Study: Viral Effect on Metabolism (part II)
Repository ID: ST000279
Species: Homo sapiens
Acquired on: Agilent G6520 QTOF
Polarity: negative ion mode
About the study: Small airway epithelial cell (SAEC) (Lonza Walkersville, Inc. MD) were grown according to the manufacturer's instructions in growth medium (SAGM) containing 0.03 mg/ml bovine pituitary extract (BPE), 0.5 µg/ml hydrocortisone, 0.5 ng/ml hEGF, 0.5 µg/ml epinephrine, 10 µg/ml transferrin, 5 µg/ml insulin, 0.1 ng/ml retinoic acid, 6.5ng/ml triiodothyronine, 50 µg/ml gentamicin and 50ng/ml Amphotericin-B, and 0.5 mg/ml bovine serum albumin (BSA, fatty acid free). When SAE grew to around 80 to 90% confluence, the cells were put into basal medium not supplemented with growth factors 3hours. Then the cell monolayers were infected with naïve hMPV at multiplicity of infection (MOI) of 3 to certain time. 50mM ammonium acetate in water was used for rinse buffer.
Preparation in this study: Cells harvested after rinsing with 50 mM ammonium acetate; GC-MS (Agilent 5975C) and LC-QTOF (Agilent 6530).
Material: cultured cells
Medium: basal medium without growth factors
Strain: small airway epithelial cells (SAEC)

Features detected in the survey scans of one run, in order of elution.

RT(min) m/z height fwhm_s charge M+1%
30.90 341.030 1.5e3 22 - -
30.91 248.048 1.1e3 10 - -
30.93 156.950 1.1e3 12 - -
30.98 194.983 1.0e3 24 - -
31.00 255.027 2.0e3 38 - -
31.06 204.913 1.1e3 8 - -
31.08 248.054 1.3e3 12 - -
31.08 196.995 1.3e3 85 - -
31.08 233.924 1.0e3 60 - -
31.10 261.058 3.4e3 4 - -
31.10 311.169 2.8e3 4 - -
31.10 882.996 2.8e3 4 - -
31.10 230.989 2.7e3 15 - -
31.10 269.246 2.7e3 9 - -
31.10 339.197 2.2e3 4 - -
31.10 727.992 2.0e3 7 - -
31.10 1031.981 1.8e3 3 - -
31.10 279.233 1.8e3 5 - -
31.10 605.996 1.7e3 16 - -
31.10 137.027 1.7e3 5 - -
31.10 199.170 1.6e3 274 - -
31.10 866.005 1.3e3 11 - -
31.10 285.268 1.3e3 17 - -
31.10 691.975 1.3e3 20 - -
31.10 125.007 1.2e3 8 - -
31.10 962.996 1.2e3 7 - -
31.10 293.177 1.1e3 13 - -
31.10 213.186 1.0e3 84 - -
31.15 276.049 1.0e3 38 - -
31.18 275.107 1.5e3 7 - -
31.18 365.259 1.0e3 13 - -
31.20 255.027 1.6e3 32 - -
31.20 271.016 1.1e3 16 - -
31.25 210.924 1.5e3 9 - -
31.28 194.938 1.6e3 23 - -
31.28 237.091 1.5e3 63 - -
31.28 345.087 1.1e3 61 - -
31.30 248.052 1.4e3 19 - -
31.30 325.182 1.1e3 23 - -
31.31 230.990 2.6e3 61 - -
31.33 307.011 1.5e3 31 - -
31.35 186.975 1.1e3 38 - -
31.38 220.065 1.3e3 60 - -
31.38 480.969 1.3e3 196 - -
31.38 352.036 1.1e3 125 - -
31.40 263.102 1.1e3 16 - -
31.41 269.249 1.0e3 10 - -
31.41 194.906 9.7e2 17 - -
31.45 344.992 1.0e3 15 - -
31.50 130.993 2.2e3 185 - -
31.51 271.016 1.2e3 12 - -
31.53 341.028 1.3e3 35 - -
31.56 448.259 9.9e2 13 - -
31.58 195.036 1.0e3 21 - -
31.60 116.072 1.5e3 234 - -
31.60 234.050 1.1e3 18 - -
31.60 269.245 1.0e3 15 - -
31.61 318.148 1.1e3 216 - -
31.63 263.041 2.2e3 57 - -
31.65 365.262 1.1e3 27 - -
31.66 334.144 1.2e3 36 - -
31.66 263.102 1.1e3 7 - -
31.66 269.044 9.8e2 70 - -
31.68 194.984 1.1e3 13 - -
31.73 292.892 1.2e3 16 - -
31.73 269.042 1.0e3 8 - -
31.75 183.007 1.2e3 117 - -
31.75 345.091 1.0e3 12 - -
31.80 1015.984 1.4e3 236 - -
31.80 211.063 1.2e3 11 - -
31.80 194.906 9.8e2 8 - -
31.85 263.044 1.8e3 13 - -
31.85 607.379 1.2e3 19 - -
31.86 156.949 1.1e3 59 - -
31.86 365.259 1.0e3 26 - -
31.88 234.048 1.5e3 18 - -
31.90 194.937 1.4e3 15 - -
31.90 288.910 1.0e3 45 - -
31.90 334.145 1.0e3 29 - -
31.91 341.029 1.3e3 22 - -
31.93 215.036 1.6e3 162 - -
31.93 271.023 1.1e3 5 - -
31.93 291.103 1.0e3 19 - -
31.95 263.039 1.7e3 7 - -
31.95 210.928 1.3e3 23 - -
31.95 234.924 1.1e3 50 - -
32.01 211.064 1.6e3 139 - -
32.01 269.247 1.3e3 33 - -
32.01 262.074 1.2e3 43 - -
32.03 327.015 1.8e3 165 - -
32.03 307.013 1.5e3 42 - -
32.03 269.041 1.1e3 23 - -
32.06 416.266 1.6e3 35 - -
32.08 291.098 1.0e3 28 - -
32.11 180.992 2.2e3 120 - -
32.11 258.921 1.7e3 82 - -
32.11 292.893 1.2e3 7 - -
32.13 263.041 1.9e3 5 - -
32.13 174.957 1.6e3 130 - -
32.13 237.089 1.1e3 17 - -
32.15 407.275 1.2e3 8 - -
32.16 196.994 1.0e3 54 - -
32.20 288.909 1.1e3 83 - -
32.21 286.102 1.6e3 88 - -
32.21 312.986 1.2e3 54 - -
32.21 220.067 1.1e3 15 - -
32.25 262.072 1.2e3 20 - -
32.30 192.069 1.2e3 38 - -
32.30 345.087 1.2e3 42 - -
32.35 248.052 1.4e3 49 - -
32.36 307.009 1.2e3 9 - -
32.36 220.064 1.2e3 53 - -
32.40 271.012 1.3e3 11 - -
32.40 135.971 1.2e3 89 - -
32.41 263.045 1.9e3 9 - -
32.41 430.973 1.4e3 101 - -
32.45 347.012 9.9e2 84 - -
32.48 155.946 1.2e3 12 - -
32.55 291.102 1.5e3 20 - -
32.58 269.045 1.0e3 29 - -
32.60 225.079 1.8e3 239 - -
32.61 210.926 1.5e3 63 - -
32.63 351.093 1.4e3 27 - -
32.63 237.091 1.3e3 49 - -
32.63 262.072 1.2e3 15 - -
32.68 129.092 1.4e3 177 - -
32.68 307.014 1.3e3 11 - -
32.70 352.035 1.1e3 22 - -
32.71 192.070 1.1e3 51 - -
32.71 156.953 1.0e3 9 - -
32.73 194.937 1.7e3 62 - -
32.73 312.987 1.0e3 96 - -
32.76 230.990 2.6e3 87 - -
32.80 286.102 1.7e3 70 - -
32.80 232.997 1.3e3 10 - -
32.80 407.277 1.1e3 61 - -
32.81 220.065 1.3e3 49 - -
32.83 248.056 1.2e3 14 - -
32.83 269.042 1.1e3 13 - -
32.86 156.949 1.4e3 31 - -
32.91 365.265 1.0e3 17 - -
33.00 271.015 1.4e3 19 - -
33.01 269.247 1.2e3 87 - -
33.03 447.272 1.3e3 95 - -
33.05 269.044 1.2e3 24 - -
33.05 365.258 1.1e3 5 - -
33.10 307.011 1.3e3 29 - -
33.11 194.934 1.4e3 6 - -
33.11 134.973 1.0e3 126 - -
33.15 258.924 1.1e3 7 - -
33.16 344.992 9.8e2 7 - -
33.18 365.109 1.2e3 202 - -
33.20 262.073 1.4e3 70 - -
33.20 199.172 1.4e3 8 - -
33.20 311.168 1.4e3 75 - -
33.21 186.974 9.8e2 55 - -
33.23 261.058 1.4e3 16 - -
33.25 248.055 1.3e3 11 - -
33.25 334.141 1.1e3 21 - -
33.26 345.088 1.3e3 34 - -
33.28 480.972 1.1e3 10 - -
33.33 365.260 1.0e3 13 - -
33.38 255.026 1.7e3 10 - -
33.38 237.091 1.6e3 54 - -
33.40 248.050 1.4e3 28 - -
33.40 174.956 1.4e3 72 - -
33.41 351.093 1.4e3 33 - -
33.41 271.017 1.1e3 8 - -
33.43 307.012 1.4e3 28 - -
33.43 263.101 1.0e3 11 - -
33.45 194.985 1.1e3 36 - -
33.46 341.029 1.3e3 64 - -
33.53 271.013 1.1e3 12 - -
33.56 325.184 1.3e3 158 - -
33.61 365.264 1.2e3 33 - -
33.63 269.249 1.0e3 8 - -
33.65 194.936 1.4e3 30 - -
33.65 394.978 1.2e3 8 - -
33.66 255.027 2.1e3 119 - -
33.66 271.008 1.1e3 6 - -
33.70 225.080 1.8e3 32 - -
33.73 307.016 1.1e3 10 - -
33.75 292.890 1.1e3 71 - -
33.78 248.051 1.7e3 27 - -
33.78 334.140 1.1e3 15 - -
33.78 210.928 1.0e3 5 - -
33.81 194.986 1.0e3 7 - -
33.83 311.166 1.2e3 12 - -
33.85 237.089 1.0e3 7 - -
33.86 192.070 1.2e3 23 - -
33.88 365.110 9.9e2 22 - -
33.90 286.102 1.7e3 34 - -
33.90 234.048 1.4e3 56 - -
33.90 311.169 1.2e3 10 - -
33.91 230.989 2.9e3 42 - -
33.93 480.969 1.3e3 52 - -
33.93 194.932 1.3e3 6 - -
33.93 291.102 1.1e3 26 - -
33.95 132.998 1.4e3 11 - -
33.95 258.921 1.4e3 20 - -
